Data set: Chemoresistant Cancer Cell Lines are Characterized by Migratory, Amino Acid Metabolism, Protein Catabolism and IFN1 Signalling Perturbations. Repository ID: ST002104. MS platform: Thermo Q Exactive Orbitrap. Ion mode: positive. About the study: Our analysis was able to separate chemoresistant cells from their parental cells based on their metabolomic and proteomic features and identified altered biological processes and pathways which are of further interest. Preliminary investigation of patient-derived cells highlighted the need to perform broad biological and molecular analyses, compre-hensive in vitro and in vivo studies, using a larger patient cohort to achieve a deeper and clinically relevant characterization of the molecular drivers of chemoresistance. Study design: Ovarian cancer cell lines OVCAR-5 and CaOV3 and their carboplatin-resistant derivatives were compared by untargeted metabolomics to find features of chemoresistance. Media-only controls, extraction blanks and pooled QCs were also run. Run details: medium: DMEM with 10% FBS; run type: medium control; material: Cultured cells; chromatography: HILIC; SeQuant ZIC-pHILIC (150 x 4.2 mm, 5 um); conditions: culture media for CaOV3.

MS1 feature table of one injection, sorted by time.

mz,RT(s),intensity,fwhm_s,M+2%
91.054,469,8.4e5,27,-
483.212,469,8.3e5,16,-
508.706,469,7.9e5,45,-
505.712,470,7.0e5,21,-
217.034,470,5.0e5,4,-
218.046,470,1.1e6,18,-
212.897,470,9.7e5,34,-
548.174,471,1.1e6,20,-
389.968,471,9.1e5,26,-
144.066,471,8.1e5,16,-
227.103,471,7.0e5,24,-
204.087,471,6.4e5,12,-
144.103,471,6.3e5,11,-
303.034,472,1.4e6,24,-
146.060,472,9.5e5,11,-
335.106,472,7.7e5,44,-
254.007,472,5.8e5,9,-
419.057,472,5.3e5,15,-
241.121,472,4.8e5,8,-
154.061,473,6.6e5,15,-
168.065,473,5.4e5,5,-
186.076,474,7.4e5,9,-
255.097,475,5.8e5,27,-
171.149,475,5.7e5,14,-
102.055,477,2.8e6,9,-
341.764,477,2.0e6,24,-
336.180,477,7.0e5,8,-
217.034,477,6.4e5,19,-
156.102,477,5.1e5,8,-
503.195,478,8.2e5,8,-
391.966,478,7.9e5,17,-
109.041,478,6.3e5,10,-
331.254,478,6.3e5,11,-
88.076,478,5.3e5,22,-
103.950,478,4.9e5,10,-
144.919,478,4.6e5,16,-
145.046,479,5.1e5,14,-
419.773,480,6.1e5,14,-
638.388,480,5.0e5,9,-
410.138,480,2.1e6,13,-
158.081,480,1.8e6,18,-
356.279,480,8.7e5,23,-
132.066,480,7.6e5,5,-
188.092,480,7.3e5,17,-
326.823,481,5.0e5,15,-
283.104,482,2.7e6,14,-
235.888,482,7.2e5,16,-
312.130,482,6.0e5,9,-
100.112,482,5.8e5,22,-
242.792,482,5.6e5,35,-
594.208,482,5.0e5,8,-
146.985,483,3.0e6,10,-
151.062,483,2.2e6,11,-
503.713,483,6.5e5,19,-
356.116,483,5.4e5,7,-
103.951,483,5.3e5,6,-
332.122,483,5.0e5,12,-
456.181,483,4.6e5,9,-
252.123,484,5.4e5,11,-
166.980,485,6.7e5,25,-
184.097,485,5.8e5,21,-
206.081,487,2.9e6,14,-
215.035,487,1.3e6,50,-
475.326,487,9.6e5,48,-
141.114,488,2.7e6,85,-
244.878,488,1.2e6,5,-
242.880,488,9.3e5,38,-
229.082,488,7.6e5,24,-
147.028,488,6.5e5,63,-
172.097,488,4.7e5,30,-
145.001,490,2.3e6,17,-
146.993,490,1.5e6,81,-
147.000,490,9.6e5,23,-
241.154,490,6.7e5,12,-
228.305,490,6.4e5,8,-
200.092,490,4.8e5,6,-
160.097,491,1.2e6,23,-
227.064,491,1.1e6,26,-
146.964,491,1.0e6,17,-
403.129,491,8.9e5,35,-
151.097,491,5.9e5,24,-
503.714,491,5.5e5,4,-
198.097,491,4.8e5,9,-
164.092,492,3.0e6,12,-
316.137,492,1.0e6,25,-
146.964,492,9.3e5,5,-
142.086,492,7.5e5,55,-
279.159,492,6.9e5,33,-
88.076,492,5.6e5,21,-
156.077,492,5.0e5,15,-
147.085,493,7.4e5,20,-
249.185,493,5.7e5,5,-
144.937,495,1.3e6,55,-
166.086,495,5.6e5,6,-
241.155,496,5.3e5,9,-
228.311,497,7.4e5,14,-
146.933,497,5.8e5,41,-
237.108,498,1.1e6,12,-
330.123,498,1.0e6,16,-
453.188,498,9.5e5,34,-
